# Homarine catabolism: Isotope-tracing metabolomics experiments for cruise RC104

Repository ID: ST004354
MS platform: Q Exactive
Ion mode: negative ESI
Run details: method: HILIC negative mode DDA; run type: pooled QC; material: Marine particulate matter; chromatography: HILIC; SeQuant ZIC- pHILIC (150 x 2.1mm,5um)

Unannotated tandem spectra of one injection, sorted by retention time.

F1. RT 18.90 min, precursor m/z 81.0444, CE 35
BEGIN PEAKS
[64.018:4]
[65.013:18]
[81.045:100]
END PEAKS

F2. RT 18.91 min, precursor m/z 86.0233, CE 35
BEGIN PEAKS
[50.975:6]
[58.967:6]
[78.908:8]
[86.023:100]
END PEAKS

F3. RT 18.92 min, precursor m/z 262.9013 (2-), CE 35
BEGIN PEAKS
[60.992:11]
[74.993:38]
[156.942:9]
[203.947:9]
[216.937:12]
[218.125:20]
[218.137:15]
[222.914:25]
[224.432:13]
[225.943:14]
[236.435:11]
[236.921:46]
[236.933:19]
[237.421:9]
[245.440:9]
[245.938:14]
[249.911:74]
[249.923:14]
[250.412:22]
[258.430:29]
[258.927:100]
[259.428:36]
[271.419:23]
[271.920:33]
[272.419:22]
[280.921:29]
[306.900:18]
[430.883:9]
END PEAKS

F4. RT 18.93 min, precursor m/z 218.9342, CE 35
BEGIN PEAKS
[74.993:97]
[126.988:85]
[133.039:100]
[152.954:100]
[153.026:90]
END PEAKS

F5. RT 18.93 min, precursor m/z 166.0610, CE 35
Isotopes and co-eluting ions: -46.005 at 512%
BEGIN PEAKS
[58.029:3]
[65.013:6]
[65.997:4]
[67.029:4]
[74.993:12]
[79.115:3]
[79.956:100]
[80.964:6]
[81.045:9]
[81.880:3]
[82.028:5]
[82.040:9]
[83.043:3]
[90.008:4]
[91.080:3]
[97.039:13]
[107.024:4]
[108.055:3]
[109.040:6]
[121.040:4]
[122.031:4]
[123.055:4]
[124.050:19]
[124.087:3]
[139.050:6]
END PEAKS

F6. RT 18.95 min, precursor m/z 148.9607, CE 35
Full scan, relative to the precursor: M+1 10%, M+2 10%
BEGIN PEAKS
[74.993:59]
[75.993:1]
[90.970:1]
[106.040:2]
[148.961:100]
END PEAKS

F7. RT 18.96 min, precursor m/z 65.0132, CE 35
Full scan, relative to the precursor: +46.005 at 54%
BEGIN PEAKS
[64.005:2]
[64.969:1]
[65.013:100]
END PEAKS

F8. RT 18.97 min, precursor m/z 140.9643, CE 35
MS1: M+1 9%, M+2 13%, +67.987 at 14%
BEGIN PEAKS
[63.961:5]
[74.993:100]
END PEAKS

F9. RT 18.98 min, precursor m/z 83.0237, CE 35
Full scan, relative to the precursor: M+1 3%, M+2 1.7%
BEGIN PEAKS
[65.013:2]
[68.000:1]
[83.024:100]
END PEAKS

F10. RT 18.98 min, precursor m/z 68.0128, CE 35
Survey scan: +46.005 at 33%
BEGIN PEAKS
[50.002:36]
[65.997:3]
[68.013:100]
END PEAKS

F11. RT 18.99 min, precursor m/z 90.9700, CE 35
BEGIN PEAKS
[50.002:5]
[59.966:1]
[64.018:1]
[74.989:9]
[90.970:100]
END PEAKS

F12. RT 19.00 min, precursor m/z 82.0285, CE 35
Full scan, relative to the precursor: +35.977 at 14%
BEGIN PEAKS
[55.018:2]
[64.018:7]
[65.997:11]
[66.008:5]
[82.029:100]
END PEAKS

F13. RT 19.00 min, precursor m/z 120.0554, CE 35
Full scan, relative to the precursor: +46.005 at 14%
BEGIN PEAKS
[52.075:1]
[54.043:1]
[61.987:2]
[65.013:4]
[79.029:5]
[93.008:2]
[94.992:6]
[120.056:100]
END PEAKS

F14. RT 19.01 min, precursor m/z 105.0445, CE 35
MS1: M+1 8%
BEGIN PEAKS
[59.013:1]
[64.018:23]
[65.013:6]
[76.990:2]
[78.034:3]
[88.046:1]
[90.970:1]
[101.923:1]
[105.045:100]
END PEAKS

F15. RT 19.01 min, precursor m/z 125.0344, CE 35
BEGIN PEAKS
[57.033:25]
[58.029:27]
[63.937:23]
[65.997:53]
[67.029:93]
[83.032:25]
[125.035:100]
END PEAKS

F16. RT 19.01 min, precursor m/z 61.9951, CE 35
BEGIN PEAKS
[60.992:1]
[61.987:100]
[61.995:43]
END PEAKS

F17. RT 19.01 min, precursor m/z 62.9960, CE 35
BEGIN PEAKS
[60.992:1]
[62.996:100]
END PEAKS

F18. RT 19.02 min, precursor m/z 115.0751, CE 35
BEGIN PEAKS
[51.942:4]
[58.028:4]
[64.979:4]
[71.013:9]
[71.049:22]
[73.039:20]
[73.953:4]
[74.993:48]
[75.042:3]
[78.083:4]
[115.075:100]
END PEAKS

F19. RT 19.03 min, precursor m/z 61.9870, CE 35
BEGIN PEAKS
[60.992:1]
[61.987:100]
[61.995:44]
END PEAKS

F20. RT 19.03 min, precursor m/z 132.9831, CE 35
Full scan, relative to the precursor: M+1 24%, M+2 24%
BEGIN PEAKS
[65.013:2]
[74.993:7]
[91.029:2]
[92.032:1]
[93.000:3]
[106.040:2]
[132.983:100]
END PEAKS

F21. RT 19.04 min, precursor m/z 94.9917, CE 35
BEGIN PEAKS
[76.969:100]
[94.992:34]
END PEAKS

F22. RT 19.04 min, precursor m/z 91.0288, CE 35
BEGIN PEAKS
[50.002:23]
[64.018:6]
[65.013:4]
[74.989:44]
[91.029:100]
END PEAKS

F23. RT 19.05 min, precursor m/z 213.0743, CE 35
BEGIN PEAKS
[63.961:10]
[64.969:20]
[65.968:2]
[66.965:1]
[92.049:3]
[93.053:4]
[134.027:1]
[136.043:3]
[137.046:1]
[141.000:4]
[142.004:5]
[146.097:1]
[147.100:7]
[148.112:1]
[149.115:12]
[156.012:1]
[157.015:2]
[213.078:100]
END PEAKS

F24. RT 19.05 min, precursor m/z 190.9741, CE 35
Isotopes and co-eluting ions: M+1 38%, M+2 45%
BEGIN PEAKS
[74.993:1]
[76.990:1]
[90.970:3]
[108.055:1]
[132.983:2]
[134.981:1]
[150.958:2]
[164.938:7]
[190.974:100]
END PEAKS

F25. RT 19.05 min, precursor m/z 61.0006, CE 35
BEGIN PEAKS
[60.992:100]
END PEAKS

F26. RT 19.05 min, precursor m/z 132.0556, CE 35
BEGIN PEAKS
[50.002:2]
[58.029:5]
[64.018:5]
[65.013:14]
[67.029:63]
[74.993:15]
[77.013:3]
[81.045:18]
[90.017:2]
[90.034:3]
[91.029:100]
[105.045:28]
[123.951:2]
[132.056:91]
END PEAKS

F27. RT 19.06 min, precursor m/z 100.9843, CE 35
BEGIN PEAKS
[51.911:13]
[56.995:80]
[58.029:62]
[60.992:40]
[72.088:15]
[73.028:17]
[74.993:100]
[74.997:13]
END PEAKS

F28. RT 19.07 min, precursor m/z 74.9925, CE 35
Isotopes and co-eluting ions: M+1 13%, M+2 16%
BEGIN PEAKS
[74.993:100]
END PEAKS

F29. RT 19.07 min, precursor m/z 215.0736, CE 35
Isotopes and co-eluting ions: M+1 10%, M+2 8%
BEGIN PEAKS
[64.969:1]
[65.957:12]
[66.965:22]
[74.993:3]
[92.049:2]
[93.053:5]
[132.983:3]
[138.039:2]
[139.042:2]
[142.996:4]
[144.000:5]
[144.008:4]
[147.100:8]
[148.961:21]
[149.115:13]
[158.007:1]
[159.011:3]
[172.003:1]
[174.940:6]
[188.954:2]
[192.951:3]
[192.972:1]
[215.074:100]
END PEAKS

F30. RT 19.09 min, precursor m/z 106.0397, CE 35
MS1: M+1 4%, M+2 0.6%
BEGIN PEAKS
[64.018:11]
[65.013:14]
[79.029:1]
[106.040:100]
END PEAKS

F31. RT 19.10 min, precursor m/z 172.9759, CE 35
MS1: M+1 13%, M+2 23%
BEGIN PEAKS
[65.013:5]
[67.029:3]
[74.993:51]
[81.044:2]
[90.970:15]
[91.029:5]
[105.044:3]
[106.040:3]
[119.024:5]
[130.040:2]
[131.036:2]
[131.081:38]
[132.055:11]
[132.983:100]
[133.984:3]
[146.035:10]
[146.072:4]
[154.947:6]
[154.959:20]
[172.976:89]
END PEAKS

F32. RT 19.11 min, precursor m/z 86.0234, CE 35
BEGIN PEAKS
[58.977:4]
[80.883:6]
[84.024:5]
[86.023:100]
END PEAKS

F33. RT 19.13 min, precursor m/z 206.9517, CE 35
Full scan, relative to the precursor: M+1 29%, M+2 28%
BEGIN PEAKS
[74.993:1]
[132.983:6]
[188.941:1]
[206.952:100]
END PEAKS

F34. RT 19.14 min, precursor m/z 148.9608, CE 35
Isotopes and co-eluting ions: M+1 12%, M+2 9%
BEGIN PEAKS
[74.993:56]
[75.993:1]
[90.970:1]
[106.040:2]
[148.961:100]
END PEAKS

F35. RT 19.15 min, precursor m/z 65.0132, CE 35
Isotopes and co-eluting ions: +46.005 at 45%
BEGIN PEAKS
[64.005:2]
[64.969:1]
[65.013:100]
END PEAKS

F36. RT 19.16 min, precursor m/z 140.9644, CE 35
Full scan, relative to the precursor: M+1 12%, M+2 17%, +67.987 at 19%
BEGIN PEAKS
[63.961:5]
[74.993:100]
[75.993:2]
END PEAKS

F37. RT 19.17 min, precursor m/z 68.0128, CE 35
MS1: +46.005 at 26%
BEGIN PEAKS
[50.002:35]
[65.997:3]
[68.013:100]
END PEAKS

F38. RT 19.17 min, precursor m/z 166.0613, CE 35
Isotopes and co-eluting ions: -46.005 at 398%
BEGIN PEAKS
[65.013:3]
[67.029:4]
[74.993:5]
[78.910:4]
[79.956:100]
[80.964:9]
[81.044:8]
[82.040:7]
[83.024:4]
[85.108:3]
[90.970:4]
[97.039:7]
[102.867:3]
[124.050:15]
[125.034:5]
[134.154:3]
[154.934:4]
END PEAKS

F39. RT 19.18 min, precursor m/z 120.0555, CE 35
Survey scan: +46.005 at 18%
BEGIN PEAKS
[59.992:1]
[65.013:4]
[65.997:2]
[66.042:1]
[66.931:1]
[76.001:1]
[76.097:1]
[79.029:4]
[93.008:2]
[93.045:1]
[94.992:5]
[105.032:1]
[120.056:100]
END PEAKS

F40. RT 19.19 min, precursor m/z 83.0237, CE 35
BEGIN PEAKS
[65.013:1]
[83.024:100]
END PEAKS

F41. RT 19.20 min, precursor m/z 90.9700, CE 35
BEGIN PEAKS
[50.002:3]
[59.013:1]
[59.966:1]
[64.018:1]
[74.990:8]
[90.970:100]
END PEAKS

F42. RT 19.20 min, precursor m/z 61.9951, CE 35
BEGIN PEAKS
[60.992:1]
[61.987:100]
[61.995:45]
END PEAKS

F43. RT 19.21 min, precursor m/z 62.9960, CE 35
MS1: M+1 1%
BEGIN PEAKS
[60.992:1]
[62.996:100]
END PEAKS

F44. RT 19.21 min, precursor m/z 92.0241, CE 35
BEGIN PEAKS
[50.002:6]
[51.006:2]
[65.013:100]
[92.024:59]
END PEAKS

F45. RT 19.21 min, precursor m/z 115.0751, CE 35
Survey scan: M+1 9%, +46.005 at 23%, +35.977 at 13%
BEGIN PEAKS
[59.013:4]
[62.969:5]
[65.013:4]
[69.018:4]
[70.986:4]
[71.013:9]
[71.049:15]
[72.041:6]
[72.049:5]
[73.039:19]
[74.993:54]
[89.013:6]
[97.028:4]
[115.075:100]
END PEAKS

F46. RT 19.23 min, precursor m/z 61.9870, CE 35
BEGIN PEAKS
[60.992:1]
[61.987:100]
[61.995:45]
END PEAKS

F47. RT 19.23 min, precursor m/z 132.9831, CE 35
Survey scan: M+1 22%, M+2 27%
BEGIN PEAKS
[65.013:2]
[74.993:9]
[91.029:2]
[92.024:1]
[93.000:3]
[106.040:2]
[132.983:100]
END PEAKS

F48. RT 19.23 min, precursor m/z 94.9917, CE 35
BEGIN PEAKS
[76.969:100]
[94.992:36]
END PEAKS

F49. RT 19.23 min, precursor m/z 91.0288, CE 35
BEGIN PEAKS
[50.002:23]
[64.018:4]
[74.990:38]
[91.029:100]
END PEAKS

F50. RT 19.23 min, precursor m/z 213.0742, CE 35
BEGIN PEAKS
[63.961:10]
[64.969:21]
[65.968:2]
[66.965:1]
[92.049:3]
[93.033:1]
[93.053:3]
[136.043:3]
[137.046:2]
[141.001:4]
[142.004:5]
[146.096:1]
[147.100:8]
[148.112:1]
[149.115:13]
[156.011:1]
[157.015:2]
[213.078:100]
END PEAKS

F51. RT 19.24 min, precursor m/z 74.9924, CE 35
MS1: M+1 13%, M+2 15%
BEGIN PEAKS
[74.993:100]
END PEAKS
